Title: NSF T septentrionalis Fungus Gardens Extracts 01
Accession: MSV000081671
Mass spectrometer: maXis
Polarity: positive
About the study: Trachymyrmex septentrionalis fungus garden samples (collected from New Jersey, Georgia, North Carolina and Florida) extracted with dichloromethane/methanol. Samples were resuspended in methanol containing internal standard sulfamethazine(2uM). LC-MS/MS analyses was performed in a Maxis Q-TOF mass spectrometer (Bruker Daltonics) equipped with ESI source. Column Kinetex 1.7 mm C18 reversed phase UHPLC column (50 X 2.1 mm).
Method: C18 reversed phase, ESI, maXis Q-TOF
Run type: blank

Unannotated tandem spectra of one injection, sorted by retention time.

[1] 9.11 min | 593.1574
abundant: 239.097 268.977 281.052 285.012 299.066 300.064 355.069 418.995
less abundant: 240.096 265.936 266.996 268.012 287.015 288.004 311.323 356.064 357.067 400.986

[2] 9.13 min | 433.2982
abundant: 213.007 229.000 247.010 251.047
less abundant: 179.003 181.000 192.985 197.010 214.005 214.980 229.997 230.992 232.997 247.043 248.014 248.994 395.370 406.247

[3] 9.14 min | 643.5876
abundant: 391.307
less abundant: 392.304 393.300 407.303 408.305 643.586
low abundance: 373.296 374.296 389.289 394.306 640.421

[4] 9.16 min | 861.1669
abundant: 859.165 861.160
less abundant: 285.015 307.024 342.024 355.069 359.072 360.051 419.999 431.084 577.161 859.621
low abundance: 207.039 227.045 287.062 362.016 402.993 528.248

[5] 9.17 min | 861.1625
abundant: 859.166 861.162
less abundant: 225.050 259.008 331.258 346.973 360.039 361.020 386.135 416.038 417.037 449.299 478.005 554.016 579.844 612.986 797.523 858.767

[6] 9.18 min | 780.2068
abundant: 355.070 693.990
less abundant: 184.071 213.120 223.062 224.061 225.045 268.986 285.010 299.064 356.065 357.063 371.102 429.088 431.094 601.475 694.993 696.004

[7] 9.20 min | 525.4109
abundant: 522.599 523.599
less abundant: 207.043 224.078 229.147 241.193 242.970 257.251 269.985 299.253 304.890 379.021 464.254 490.294 494.399 507.405 523.294 523.362

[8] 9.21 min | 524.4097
abundant: 522.597
less abundant: 179.008 225.045 322.026 469.348 481.397 493.411 507.414 522.910
low abundance: 212.984 225.100 310.044 375.153 389.798 455.100 461.840 483.188 521.383

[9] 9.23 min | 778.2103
abundant: 223.065 225.041 299.064 355.069 356.072 359.026 429.089 693.999
less abundant: 224.066 281.053 285.011 300.059 303.018 341.018 357.076 360.025 373.092 430.089

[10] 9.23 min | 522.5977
abundant: 522.593
less abundant: 201.128 205.113 217.192 225.038 229.198 260.161 276.170 313.285 321.204 335.219 425.327 440.151 441.797 503.390 507.433 508.415 520.336

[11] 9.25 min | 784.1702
abundant: 784.167
less abundant: 223.063 225.047 225.064 285.007 286.014 299.062 300.065 301.060 355.070 356.071 357.067 358.069 360.026 362.026 374.111 430.089
low abundance: 432.100

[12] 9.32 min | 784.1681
abundant: 357.067 784.163
less abundant: 223.065 283.052 287.007 299.063 301.059 301.144 355.073 356.071 358.067 360.028 393.297 413.263 414.261 429.087 430.091 432.086

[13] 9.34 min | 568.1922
abundant: 223.068 237.078 281.049 299.063 300.061 355.068
less abundant: 224.069 225.050 226.044 228.019 238.078 267.002 283.047 285.005 286.010 301.063 344.979 566.629

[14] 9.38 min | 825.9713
abundant: 825.966
less abundant: 184.074 192.113 415.098 441.308 448.266 453.354 509.268 532.278 535.261 549.357 551.492 565.480 570.923 640.992 753.486 783.942 822.027

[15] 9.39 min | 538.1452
abundant: 223.064 225.044 281.051 299.061 300.063 536.608
less abundant: 185.154 207.029 226.052 227.024 228.998 241.093 282.279 284.279 341.023 344.976 401.001 535.444

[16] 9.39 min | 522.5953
abundant: 522.599
less abundant: 209.156 225.038 225.183 226.040 231.165 266.223 299.061 327.968 341.015 395.003 428.358
low abundance: 187.169 240.090 253.254 283.049 297.340 392.283

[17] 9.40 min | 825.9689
abundant: 825.971
less abundant: 232.014 275.114 333.200 371.120 399.363 422.094 430.084 504.200 587.510 629.385 635.205 705.404 709.677 713.344 726.209 755.393 793.406

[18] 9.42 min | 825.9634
abundant: 785.912 825.969
less abundant: 189.996 216.851 306.275 314.764 361.094 392.080 418.777 421.760 509.019 552.315 561.271 565.533 739.478 743.250 806.398 823.687

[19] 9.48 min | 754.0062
abundant: 711.966
less abundant: 209.137 212.214 227.125 242.849 334.273 368.269 371.237 389.252 433.289 483.387 487.339 616.949 656.506 693.160 712.987 713.948 752.463

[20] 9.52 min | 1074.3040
abundant: 299.061 355.069 371.100 429.093
less abundant: 223.060 297.086 300.057 356.070 357.064 359.026 360.030 372.103 373.096 416.037 430.089 431.098 445.122 446.117

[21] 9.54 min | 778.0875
abundant: 355.068 693.989
less abundant: 199.096 268.977 299.072 341.037 353.036 359.029 402.753 409.256 415.035 418.993 431.092 522.501 576.520 587.533 694.996 698.445

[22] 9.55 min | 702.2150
abundant: 299.062 355.069 356.070 359.028
less abundant: 223.067 225.043 227.024 268.000 268.980 281.054 282.048 285.011 300.059 341.019 342.021 357.069 373.082 429.092

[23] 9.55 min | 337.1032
abundant: 197.044 249.874 254.125 257.258 280.111 319.002 335.259

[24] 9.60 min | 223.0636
abundant: 207.031
less abundant: 188.972 190.999 196.085 208.041 209.013 210.026 211.020 213.017

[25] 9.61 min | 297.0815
abundant: 265.016 266.999 281.049 283.028 284.037
less abundant: 184.097 207.029 209.153 225.036 227.042 230.996 234.942 248.986 251.165 257.245 267.023 269.008 285.039

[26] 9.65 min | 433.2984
abundant: 229.001 247.012
less abundant: 164.982 179.000 187.149 194.998 197.012 210.992 213.009 214.994 230.001 230.989 231.020 232.995 248.004 248.987 250.001 267.103

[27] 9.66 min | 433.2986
abundant: 179.003 213.008 229.001 247.013
less abundant: 178.967 180.004 194.997 197.014 198.995 214.987 230.000 230.976 232.993 265.109 267.089 283.108 317.097 349.202

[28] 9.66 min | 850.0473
abundant: 355.069 808.000
less abundant: 223.063 285.012 299.061 356.077 359.029 371.098 373.083 429.087 430.086 809.006
low abundance: 225.043 297.082 300.061 301.055 341.016 431.089

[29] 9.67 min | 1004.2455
abundant: 299.063 355.072 359.029 415.032
less abundant: 223.068 341.024 356.069 357.063 371.103 418.987 429.097 430.087 433.051 475.002 476.998 489.059 550.009 563.075

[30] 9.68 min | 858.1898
abundant: 357.068 858.185
less abundant: 223.062 224.064 281.050 299.059 300.073 301.062 302.059 355.067 356.073 358.067 360.026 361.030 375.075 429.093 431.092 433.094

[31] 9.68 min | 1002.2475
abundant: 239.094 299.060 355.072 359.027 371.099 415.040 418.994 429.087 489.064 563.076
less abundant: 281.050 356.069 357.063 360.031 417.036 419.998 476.006 490.051

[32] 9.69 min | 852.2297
abundant: 223.064 299.061 355.071 356.070 429.088 808.002
less abundant: 225.046 281.053 285.008 297.081 300.062 341.015 357.066 359.030 371.103 373.083 430.091 809.005

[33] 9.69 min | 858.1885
abundant: 356.070 858.190
less abundant: 224.068 225.042 282.053 283.051 299.067 300.065 301.061 302.056 344.015 355.072 357.068 358.069 359.026 361.028 430.100 431.090

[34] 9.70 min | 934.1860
abundant: 934.185
less abundant: 223.064 299.064 301.064 342.020 355.069 356.067 357.069 358.052 359.039 360.031 361.022 362.030 415.038 417.034
low abundance: 363.024 418.031 430.090

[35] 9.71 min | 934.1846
abundant: 934.180
less abundant: 299.066 355.068 356.072 357.071 358.054 359.042 360.033 361.028 415.038 416.038 417.031 418.031 429.087 430.093 431.083 489.063 491.058

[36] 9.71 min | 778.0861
abundant: 693.986
less abundant: 223.067 233.170 285.012 288.116 299.062 301.042 355.069 356.064 357.065 359.029 395.225 442.288 483.326 695.002
low abundance: 225.048 236.166 691.372

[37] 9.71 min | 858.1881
abundant: 356.070 357.069 858.185
less abundant: 223.062 225.047 227.045 299.064 300.063 301.057 302.064 355.070 358.066 359.021 429.080 430.092 431.094 441.297 506.114

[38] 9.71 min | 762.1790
abundant: 285.010 355.069 415.036 475.001
less abundant: 225.047 299.060 301.060 341.016 344.979 356.077 358.048 359.029 372.104 417.041 476.010 478.957 490.055 492.082

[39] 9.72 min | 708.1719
abundant: 224.070 225.050 227.046 343.017 356.077 357.067 358.063 359.034 359.072 363.030 579.992 708.168
less abundant: 226.041 300.077 308.022 360.036 405.986 706.497

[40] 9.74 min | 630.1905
abundant: 285.009 299.063 355.074
less abundant: 207.032 223.063 224.063 225.039 281.051 286.013 300.065 303.014 341.014 342.025 356.075 357.057 359.027 371.329 374.095

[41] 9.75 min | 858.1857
abundant: 357.067 858.187
less abundant: 223.059 266.999 285.010 299.063 301.058 355.070 356.072 358.067 359.030 359.062 361.034 373.077 429.083 430.089 431.087 433.085

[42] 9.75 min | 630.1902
abundant: 223.062 225.045 285.009 286.012 299.059 341.017 355.071 356.061 357.070 359.021
less abundant: 182.108 229.006 266.997 301.063 342.306 361.024 362.047 599.434

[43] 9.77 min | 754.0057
abundant: 711.957 713.950
less abundant: 268.115 274.915 331.009 386.827 406.788 433.300 471.343 563.494 565.483 591.537 597.310 633.531 712.951 714.960 717.250 751.530

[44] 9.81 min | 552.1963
abundant: 225.044 285.009 299.060 355.070 550.628
less abundant: 223.065 226.043 227.019 239.097 266.998 281.051 286.009 300.062 301.062 303.020 356.072 357.068 359.028

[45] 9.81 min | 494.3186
abundant: 253.041 309.104 365.166 366.173
less abundant: 223.119 239.114 242.125 310.107 320.792 327.130 383.170 391.310 421.228 455.314 457.185 475.393 475.451 476.394

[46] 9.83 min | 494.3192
abundant: 253.042 309.106 310.108 365.165 366.170
less abundant: 182.166 189.160 221.102 239.120 240.110 243.079 254.055 327.154 332.330 383.175 391.302 421.233 476.418

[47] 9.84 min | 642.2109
abundant: 237.080 285.009 299.064 355.070
less abundant: 223.064 225.043 238.081 239.081 266.999 281.052 286.011 300.064 301.059 341.020 356.070 357.070 359.029 360.030

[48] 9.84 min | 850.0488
abundant: 808.000
less abundant: 355.070 675.981 809.001
low abundance: 223.064 808.106

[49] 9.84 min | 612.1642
abundant: 223.063 225.043 281.054 299.062 300.061 355.070
less abundant: 207.032 226.044 227.027 239.093 267.003 285.007 297.084 301.055 303.025 356.073 357.067 418.996

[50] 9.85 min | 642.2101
abundant: 237.079 285.010 299.062 355.070 356.071 359.029
less abundant: 223.063 225.043 238.080 266.999 281.052 286.010 300.065 303.020 341.017 357.068 360.028 373.079

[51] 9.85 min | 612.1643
abundant: 223.063 225.042 299.062 355.069
less abundant: 224.068 227.021 266.997 281.052 282.050 285.010 286.013 300.064 301.057 303.026 356.072 357.068 359.028 609.338

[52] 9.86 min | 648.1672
abundant: 237.078 238.080 239.081 287.011 300.063 301.057 355.070 356.070 357.069 358.068 359.066 360.028 361.029 362.022 648.170
less abundant: 227.043 268.005 342.033

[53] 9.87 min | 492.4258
abundant: 211.056 239.112 240.119 318.797 336.808 365.164 371.288 381.818 391.276 408.786 475.414
less abundant: 207.040 223.112 273.022 289.783 309.100 426.781 490.462

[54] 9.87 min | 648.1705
abundant: 237.081 238.079 239.073 285.009 289.009 299.066 313.279 355.072 356.071 357.065 358.065 535.470
less abundant: 284.048 300.069 305.017 359.062 360.019 361.022

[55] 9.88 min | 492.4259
abundant: 187.040 239.108 253.040 308.980 318.794 319.803 323.810 363.789 365.172 384.175 391.306 392.308 413.379 426.799
less abundant: 214.881 221.103 289.788 432.325

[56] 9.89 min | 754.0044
abundant: 711.956
less abundant: 189.158 225.047 294.182 299.263 349.344 367.240 433.300 472.985 513.201 552.505 579.929 589.515 626.399 658.503 712.960 713.954 734.583

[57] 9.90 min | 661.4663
abundant: 489.353 661.462
less abundant: 281.931 291.237 299.184 351.127 357.058 387.235 405.234 407.295 469.378 490.353 495.251 520.398 527.376 545.377 551.328 617.908

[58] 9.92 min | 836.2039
abundant: 299.064 344.979 355.070 356.069 359.034 400.988 418.998 429.092 474.999 490.056 808.002
less abundant: 209.004 243.077 300.064 341.028 360.023 415.025 489.071

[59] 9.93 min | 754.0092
abundant: 711.961
less abundant: 210.115 213.111 220.223 313.273 343.241 355.935 377.737 445.370 470.359 579.563 579.922 595.492 630.030 631.551 712.964 713.955 738.432

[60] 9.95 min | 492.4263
abundant: 239.106 318.790 381.799 391.310 475.401 489.307
less abundant: 207.010 223.111 280.864 307.796 309.101 332.178 336.800 373.296 378.908 392.319 466.408 489.343
